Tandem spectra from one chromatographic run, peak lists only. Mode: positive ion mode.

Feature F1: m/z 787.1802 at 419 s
86.0980 ... 4%, 125.0000 ... 8%, 184.0728 ... 100%, 185.0755 ... 20%, 524.3692 ... 2%, 784.0694 ... 3%, 785.0693 ... 6%

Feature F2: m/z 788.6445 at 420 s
86.0978 ... 2%, 124.9999 ... 5%, 184.0729 ... 100%, 185.0760 ... 52%, 186.0777 ... 24%, 786.0701 ... 12%

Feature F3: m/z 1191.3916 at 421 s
184.0730 ... 6%, 786.5974 ... 100%, 787.5992 ... 16%, 808.5799 ... 4%, 809.5817 ... 4%, 810.5958 ... 51%, 811.5992 ... 7%, 1191.3856 ... 3%

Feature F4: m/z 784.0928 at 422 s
125.0000 ... 2%, 184.0732 ... 100%, 185.0761 ... 6%, 761.5873 ... 4%, 782.5672 ... 2%

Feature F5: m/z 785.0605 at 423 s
124.9998 ... 3%, 184.0733 ... 100%, 185.0767 ... 8%, 760.5785 ... 4%, 761.5882 ... 4%, 782.5665 ... 5%, 785.0609 ... 4%

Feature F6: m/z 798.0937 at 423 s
125.0003 ... 3%, 184.0731 ... 96%, 185.0753 ... 9%, 502.3250 ... 3%, 603.5334 ... 4%, 604.5397 ... 3%, 625.5126 ... 10%, 626.5144 ... 6%, 627.5334 ... 4%, 749.5048 ... 12%, 750.5075 ... 11%, 768.5518 ... 6%, 786.5953 ... 100%, 787.6012 ... 72%, 788.5955 ... 5%, 789.6010 ... 5%, 790.6116 ... 3%, 792.5864 ... 2%, 798.0887 ... 22%

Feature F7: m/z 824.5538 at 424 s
162.9555 ... 7%, 184.0732 ... 100%, 641.4904 ... 7%, 765.4799 ... 90%

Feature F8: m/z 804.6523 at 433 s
184.0728 ... 13%, 195.0362 ... 2%, 253.0888 ... 6%, 746.6014 ... 100%, 804.6546 ... 19%

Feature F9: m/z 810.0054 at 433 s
184.0734 ... 100%, 626.5131 ... 3%, 750.5189 ... 2%, 786.5976 ... 3%, 787.5909 ... 5%, 788.6075 ... 7%, 789.6108 ... 2%

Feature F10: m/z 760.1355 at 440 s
124.9997 ... 3%, 184.0731 ... 100%, 185.0758 ... 4%

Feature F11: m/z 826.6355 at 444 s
162.9553 ... 9%, 184.0730 ... 97%, 185.0750 ... 6%, 610.5866 ... 5%, 628.6041 ... 6%, 664.6216 ... 11%, 766.5024 ... 20%, 767.4951 ... 100%, 767.5672 ... 5%, 768.5701 ... 6%, 768.5954 ... 5%, 808.6476 ... 23%, 811.6853 ... 5%, 823.9401 ... 6%

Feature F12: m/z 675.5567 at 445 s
59.0631 ... 24%, 184.0765 ... 11%, 337.2826 ... 3%, 468.3763 ... 3%, 675.5583 ... 100%

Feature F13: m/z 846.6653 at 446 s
184.0733 ... 14%, 788.6113 ... 100%

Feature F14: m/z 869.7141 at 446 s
184.0726 ... 16%, 811.5922 ... 5%, 811.6633 ... 100%, 869.7189 ... 12%

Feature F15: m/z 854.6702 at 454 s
184.0728 ... 10%, 796.6152 ... 100%, 854.6678 ... 27%

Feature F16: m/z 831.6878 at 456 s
184.0735 ... 27%, 773.6470 ... 46%, 831.6899 ... 100%

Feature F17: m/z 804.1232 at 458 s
184.0730 ... 100%, 185.0777 ... 9%, 186.0748 ... 6%, 361.2779 ... 3%, 621.4702 ... 19%, 638.5764 ... 4%, 639.6111 ... 7%, 663.5709 ... 8%, 736.5421 ... 8%, 745.4739 ... 8%, 745.5823 ... 6%, 746.5717 ... 7%, 746.5929 ... 21%, 746.6246 ... 7%, 749.5099 ... 4%, 752.5286 ... 6%, 762.5463 ... 5%, 773.6481 ... 5%, 773.6766 ... 9%, 774.6385 ... 17%, 785.6609 ... 10%, 786.5859 ... 9%, 786.6006 ... 12%, 786.6670 ... 9%, 787.6158 ... 4%, 788.6341 ... 10%, 795.6326 ... 28%, 796.6423 ... 20%, 797.6436 ... 6%, 799.6649 ... 8%, 800.6591 ... 5%

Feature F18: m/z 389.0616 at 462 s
116.9681 ... 29%, 134.9788 ... 4%, 195.0362 ... 100%, 371.0552 ... 18%, 389.0661 ... 5%

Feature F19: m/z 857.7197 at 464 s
116.9679 ... 3%, 184.0735 ... 19%, 195.0357 ... 49%, 799.6636 ... 100%, 857.7083 ... 13%

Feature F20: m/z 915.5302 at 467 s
59.0642 ... 6%, 184.0699 ... 7%, 195.0364 ... 10%, 195.0577 ... 3%, 253.0916 ... 34%, 619.3774 ... 2%, 721.5043 ... 100%, 809.6581 ... 3%, 835.6497 ... 5%, 855.5539 ... 4%, 855.5871 ... 8%, 857.4871 ... 11%, 857.5196 ... 3%, 915.5400 ... 8%

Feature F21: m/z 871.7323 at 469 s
184.0733 ... 17%, 813.6790 ... 100%, 871.7318 ... 12%

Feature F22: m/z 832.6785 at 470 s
184.0726 ... 12%, 517.8598 ... 2%, 630.6056 ... 3%, 773.6374 ... 2%, 774.6309 ... 100%, 803.1213 ... 2%, 813.6929 ... 2%

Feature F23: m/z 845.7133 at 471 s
184.0730 ... 19%, 787.6635 ... 100%, 845.7167 ... 13%

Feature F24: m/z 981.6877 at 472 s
184.0728 ... 13%, 787.6638 ... 100%, 981.6884 ... 21%

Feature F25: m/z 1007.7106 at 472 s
184.0729 ... 11%, 813.6803 ... 100%, 1007.7068 ... 19%

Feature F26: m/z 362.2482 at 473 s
67.0592 ... 2%, 76.0418 ... 5%, 81.0726 ... 6%, 93.0727 ... 5%, 95.0870 ... 5%, 105.0690 ... 3%, 109.1001 ... 4%, 121.1008 ... 3%, 123.1149 ... 6%, 135.1131 ... 2%, 149.1361 ... 2%, 163.0759 ... 2%, 169.1230 ... 2%, 173.1366 ... 2%, 215.1820 ... 6%, 230.1336 ... 2%, 233.1907 ... 10%, 251.1987 ... 33%, 253.2162 ... 2%, 269.2095 ... 3%, 280.2268 ... 9%, 281.2166 ... 3%, 308.2222 ... 19%, 326.2330 ... 100%, 327.2511 ... 10%, 327.2873 ... 5%, 344.2399 ... 29%, 345.1614 ... 4%, 345.2544 ... 3%, 345.2935 ... 3%, 362.2508 ... 52%

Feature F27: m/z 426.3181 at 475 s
59.0511 ... 1%, 59.0602 ... 1%, 86.0983 ... 1%, 87.0443 ... 1%, 101.0615 ... 7%, 117.0941 ... 1%, 118.9214 ... 1%, 159.0991 ... 1%, 162.9471 ... 5%, 175.1324 ... 1%, 180.9601 ... 1%, 184.0716 ... 1%, 217.1442 ... 2%, 222.0216 ... 1%, 233.1691 ... 1%, 240.0296 ... 1%, 262.2527 ... 2%, 264.2688 ... 7%, 275.1829 ... 1%, 345.2020 ... 1%, 396.7875 ... 1%, 404.3187 ... 1%, 409.2779 ... 19%, 409.3411 ... 1%, 409.3986 ... 1%, 417.3143 ... 13%, 417.8193 ... 1%, 426.3181 ... 100%

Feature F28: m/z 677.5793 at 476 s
59.0630 ... 23%, 195.0320 ... 1%, 252.2044 ... 3%, 617.1714 ... 6%, 677.5806 ... 100%

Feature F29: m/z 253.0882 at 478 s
59.0631 ... 39%, 88.9373 ... 2%, 116.9682 ... 62%, 134.9782 ... 5%, 152.9889 ... 2%, 195.0359 ... 100%, 253.0889 ... 12%

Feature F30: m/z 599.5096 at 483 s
59.0634 ... 27%, 195.0279 ... 2%, 311.2573 ... 2%, 313.2774 ... 3%, 564.4946 ... 14%, 599.5110 ... 100%

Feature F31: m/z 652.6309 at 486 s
59.0619 ... 14%, 195.0348 ... 1%, 253.0881 ... 1%, 280.2611 ... 1%, 284.2160 ... 1%, 337.2727 ... 2%, 339.2908 ... 7%, 355.2923 ... 4%, 355.3321 ... 3%, 379.2793 ... 1%, 407.3199 ... 2%, 425.2149 ... 2%, 547.4474 ... 1%, 576.5797 ... 5%, 603.5341 ... 3%, 617.5414 ... 13%, 634.6052 ... 10%, 635.3665 ... 1%, 635.5682 ... 1%, 652.6244 ... 100%

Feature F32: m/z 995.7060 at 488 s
184.0732 ... 12%, 801.6810 ... 100%, 995.7074 ... 21%

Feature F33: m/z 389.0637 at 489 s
116.9679 ... 27%, 134.9783 ... 4%, 195.0356 ... 100%, 371.0538 ... 22%, 389.0636 ... 7%

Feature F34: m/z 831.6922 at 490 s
124.9994 ... 1%, 184.0734 ... 18%, 253.0920 ... 1%, 254.0912 ... 2%, 282.2812 ... 1%, 301.2977 ... 1%, 640.5891 ... 3%, 640.6154 ... 2%, 651.6401 ... 5%, 668.6482 ... 1%, 668.6717 ... 1%, 669.6535 ... 12%, 764.5967 ... 4%, 772.5101 ... 1%, 773.6170 ... 1%, 773.6356 ... 2%, 813.6569 ... 2%, 823.6373 ... 1%, 823.6746 ... 4%, 831.6903 ... 100%

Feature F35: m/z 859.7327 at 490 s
184.0727 ... 18%, 801.6788 ... 100%, 859.7247 ... 12%

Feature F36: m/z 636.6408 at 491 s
59.0621 ... 24%, 95.0903 ... 1%, 264.2770 ... 7%, 337.2689 ... 9%, 339.2820 ... 14%, 472.9597 ... 9%, 556.4323 ... 3%, 556.4639 ... 2%, 578.5962 ... 5%, 601.5113 ... 25%, 618.6046 ... 2%, 618.6267 ... 3%, 619.5204 ... 2%, 636.6392 ... 100%

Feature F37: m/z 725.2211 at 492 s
59.0621 ... 20%, 116.9696 ... 4%, 195.0366 ... 100%, 232.9811 ... 3%, 427.0077 ... 81%, 445.0128 ... 22%, 452.3517 ... 11%, 542.4933 ... 4%, 577.5222 ... 8%, 603.0266 ... 71%, 621.0229 ... 90%, 621.0494 ... 37%, 643.5187 ... 27%, 664.9873 ... 5%

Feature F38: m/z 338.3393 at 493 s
57.0740 ... 21%, 59.0628 ... 30%, 69.0720 ... 5%, 71.0887 ... 5%, 81.0743 ... 5%, 83.0888 ... 21%, 84.0862 ... 21%, 87.0453 ... 24%, 101.0613 ... 100%, 115.0748 ... 36%, 116.9639 ... 18%, 117.0956 ... 6%, 128.1140 ... 32%, 171.1319 ... 7%, 195.0336 ... 79%, 278.0303 ... 38%, 280.0951 ... 62%, 285.2530 ... 29%, 303.2347 ... 39%, 303.2990 ... 34%, 321.1929 ... 20%, 321.2704 ... 78%, 321.2903 ... 10%, 321.3093 ... 20%, 321.3203 ... 100%

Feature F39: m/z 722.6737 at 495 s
59.0620 ... 16%, 113.0983 ... 4%, 185.0765 ... 1%, 251.1987 ... 2%, 264.2686 ... 6%, 282.2812 ... 3%, 326.2339 ... 4%, 343.3843 ... 2%, 369.3431 ... 2%, 451.2213 ... 2%, 534.5142 ... 17%, 534.5405 ... 2%, 552.5281 ... 6%, 552.5547 ... 1%, 579.5241 ... 4%, 581.5358 ... 7%, 581.5577 ... 4%, 607.5596 ... 22%, 607.5934 ... 2%, 646.5942 ... 1%, 646.6427 ... 2%, 651.4517 ... 5%, 687.4632 ... 9%, 687.5065 ... 3%, 705.4660 ... 5%, 722.6757 ... 100%

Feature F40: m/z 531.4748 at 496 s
59.0649 ... 18%, 104.9999 ... 2%, 107.0508 ... 33%, 143.1195 ... 7%, 149.0570 ... 41%, 167.0745 ... 25%, 195.0353 ... 83%, 237.0818 ... 66%, 253.0874 ... 18%, 279.0948 ... 23%, 328.2640 ... 12%, 337.1158 ... 13%, 337.2228 ... 4%, 337.2448 ... 17%, 411.0338 ... 39%, 419.3465 ... 100%, 427.0046 ... 14%, 434.2487 ... 19%, 475.4142 ... 95%, 514.2892 ... 21%, 514.4813 ... 46%

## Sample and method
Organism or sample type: Homo sapiens
Run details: time: baseline; clinical group: stopped therapy within 6 months due to arthralgia; method: positive mode; material: serum; treatment: before aromatase inhibitor therapy
Dataset: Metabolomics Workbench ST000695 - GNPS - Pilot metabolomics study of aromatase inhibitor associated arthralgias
